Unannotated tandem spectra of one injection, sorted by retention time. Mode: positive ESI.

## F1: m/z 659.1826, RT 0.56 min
STRONG	237.1113
MEDIUM	238.1125 365.1059
WEAK	215.1311 239.1160

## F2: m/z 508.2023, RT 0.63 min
STRONG	120.0809 166.0869
MEDIUM	121.0864
WEAK	103.0565 120.9899 131.0468 132.0548 145.0475 149.0600 167.0888

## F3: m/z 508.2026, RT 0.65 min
STRONG	120.0805 166.0863
MEDIUM	121.0829 167.0902
WEAK	76.9662 91.0374 131.0471 148.0408 149.0589 261.0274 271.0504 279.0324 294.9995 371.9278

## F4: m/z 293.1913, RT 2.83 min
STRONG	102.0904 123.1161 145.0495 202.1083
MEDIUM	78.0460 84.0778 99.0441 103.0978 121.1015 132.9271 146.0518 171.9486 203.1102 228.1219

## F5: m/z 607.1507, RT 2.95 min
STRONG	301.0726
MEDIUM	302.0737 329.0671
WEAK	84.0836 300.9178 303.0717 304.0717 310.1042 365.1081 379.0106 385.3995 434.0651 435.0721 456.7852

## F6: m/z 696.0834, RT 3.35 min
STRONG	86.0970 102.0570 112.0878 129.1049 136.0791 183.1453 189.0860 199.0744 216.1030 217.0854 310.1768 387.1970 500.2840 629.3195

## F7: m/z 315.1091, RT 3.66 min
STRONG	159.0914 184.0870 258.0890
MEDIUM	132.0782 160.0945 172.0882 183.0196 211.1020 240.0764 283.0783 315.1088
WEAK	147.0846 193.9678 272.1016

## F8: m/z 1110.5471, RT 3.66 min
STRONG	211.1446 286.1756
MEDIUM	183.1503 189.1218 221.0833 240.0161 287.1794 556.2853 835.3923 881.7227 894.3105 961.2233 1034.2290 1057.2548

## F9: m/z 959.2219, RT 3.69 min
STRONG	286.1759
MEDIUM	183.1494 184.1537 189.1219 211.1448 287.1794
WEAK	197.1290 385.2419 730.3604 858.4073 859.9083

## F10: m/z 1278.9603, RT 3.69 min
STRONG	365.1082 858.4106 950.0811 1043.4600 1278.9592
MEDIUM	82.9446 158.0731 287.1886 683.2294 858.9058 1016.7540 1037.6251 1113.9486 1160.4304

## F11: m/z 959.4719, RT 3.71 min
STRONG	211.1442 286.1771
MEDIUM	183.1480 287.1782
WEAK	102.0600 143.1171 189.1236 197.1263 217.0845 268.1682 385.2412 673.3255 858.3933 858.9031

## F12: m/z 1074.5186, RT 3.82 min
STRONG	286.1766
MEDIUM	183.1514 189.1236 211.1449 287.1768
WEAK	133.0591 197.1283 212.1477 229.1568 244.0930 284.1570 286.2269 288.1819 898.4956

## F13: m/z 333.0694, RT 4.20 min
STRONG	333.0665
MEDIUM	124.1123 155.0687 179.0960 239.8815
WEAK	105.0687 107.0586 108.0473 149.0596 151.0771 199.0313 213.1523 256.7600 312.0837

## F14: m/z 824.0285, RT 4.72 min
STRONG	120.0798 129.1025 187.1431 211.1423
MEDIUM	142.0862 159.0852 169.0955 169.1332 201.1230 226.1152 227.1762 243.1582 300.1523 328.1516

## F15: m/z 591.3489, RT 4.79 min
STRONG	278.1906
MEDIUM	233.1322 279.1938
WEAK	105.0705 191.0856

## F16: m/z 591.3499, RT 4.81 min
STRONG	278.1901
MEDIUM	233.1349 279.1947
WEAK	91.0548 92.0588 105.0688 129.0699 155.0914 191.0867 203.0047 218.1134 264.9878 278.2269 431.8986

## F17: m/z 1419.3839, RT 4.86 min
STRONG	226.1184 341.1825
MEDIUM	138.0541 198.1214 204.0867 227.1245 323.1717 342.1834 366.1409 408.2547 436.2540 440.2492 1245.6577 1246.6638

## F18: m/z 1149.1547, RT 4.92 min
STRONG	138.0555 183.1520 197.1269 211.1445 226.1190 323.1746 436.2538
MEDIUM	166.0875 169.1338 247.1100 358.1737 366.1413 624.3727 946.5466

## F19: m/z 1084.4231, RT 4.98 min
STRONG	183.1500 226.1182
MEDIUM	185.0896 204.0899 211.1438 226.1552 228.1322 268.1277 286.1401 309.1624 354.1750 366.1431 381.2131 436.2520

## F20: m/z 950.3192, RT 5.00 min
STRONG	110.0714 129.1021 136.0750 183.1490 198.1242 211.1421 226.1192 226.1615 227.1073 261.1204 323.1707 340.1587 436.2493 511.2859

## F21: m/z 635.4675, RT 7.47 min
STRONG	635.4657
WEAK	177.1986 211.2075 241.0241 285.2430 331.2178 335.1213 377.1824 378.1834 407.2517 425.2686 433.2050 447.2556 633.3363

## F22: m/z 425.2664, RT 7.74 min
STRONG	425.2628
MEDIUM	365.1905
WEAK	125.0910 134.1053 154.9720 172.1205 195.1433 214.1366 217.1578 239.1759 251.0007 259.1245 278.1454 317.1663

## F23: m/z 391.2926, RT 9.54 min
STRONG	149.0274
MEDIUM	150.0342 184.8911 215.0854
WEAK	108.0221 121.0305 124.1221 147.0061 151.1516 167.0381 172.0992 317.2236 388.2203 389.2119

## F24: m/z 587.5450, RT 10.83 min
STRONG	587.5491
MEDIUM	146.9129
WEAK	90.9801 131.0334 177.1194 233.1300 237.1077 249.1516 317.1724 365.1111 449.1227 488.5223 531.4692 585.3223

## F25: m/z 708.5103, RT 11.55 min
STRONG	495.2655 551.3276 552.3344 607.3903 663.4536 664.4592
MEDIUM	496.2722 497.2718 608.3958 665.4729
WEAK	553.3292 597.9360 609.3924 706.4688

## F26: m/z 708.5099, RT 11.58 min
STRONG	495.2652 551.3240 607.3891 663.4525 664.4554
MEDIUM	439.2046 440.2017 496.2674 552.3287 608.3921 609.3851 665.4634 708.5067
WEAK	553.3309

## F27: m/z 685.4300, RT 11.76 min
STRONG	685.4332
MEDIUM	87.0398 103.0104 115.0765 135.1055 161.0780 169.1930 179.0839 204.1236 250.1465 257.1907 429.0787 484.8286 539.3376

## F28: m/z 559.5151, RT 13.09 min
STRONG	559.5159
WEAK	148.9835 165.0492 179.0693 187.1112 216.9180 226.9520 263.0660 289.0720 357.2513 359.2191 515.2283 531.2242 557.3993

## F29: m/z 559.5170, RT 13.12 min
STRONG	559.5182
WEAK	115.0776 123.0423 148.9863 163.0001 173.1267 269.1172 309.0634 344.2191 365.1004 370.0299 537.3502 542.3105 557.9432

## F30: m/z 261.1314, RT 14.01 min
STRONG	261.1326
MEDIUM	119.0860 156.0779 189.0894 206.1152
WEAK	133.0745 147.0823 161.0999 165.1055 178.1236 179.1033 183.0946 192.1341 220.1743

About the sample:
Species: Homo sapiens
MS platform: maXis
Study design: Untargeted LC-MS metabolomics of human breast milk samples to detect maternal drugs and dietary compounds in milk. The runs are milk samples from mothers plus blanks; there is no experimental group design.
Material: breast milk
Method: RPLC positive mode, maXis impact HD
Title: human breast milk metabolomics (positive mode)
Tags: breast milk, prenatal, drugs
MassIVE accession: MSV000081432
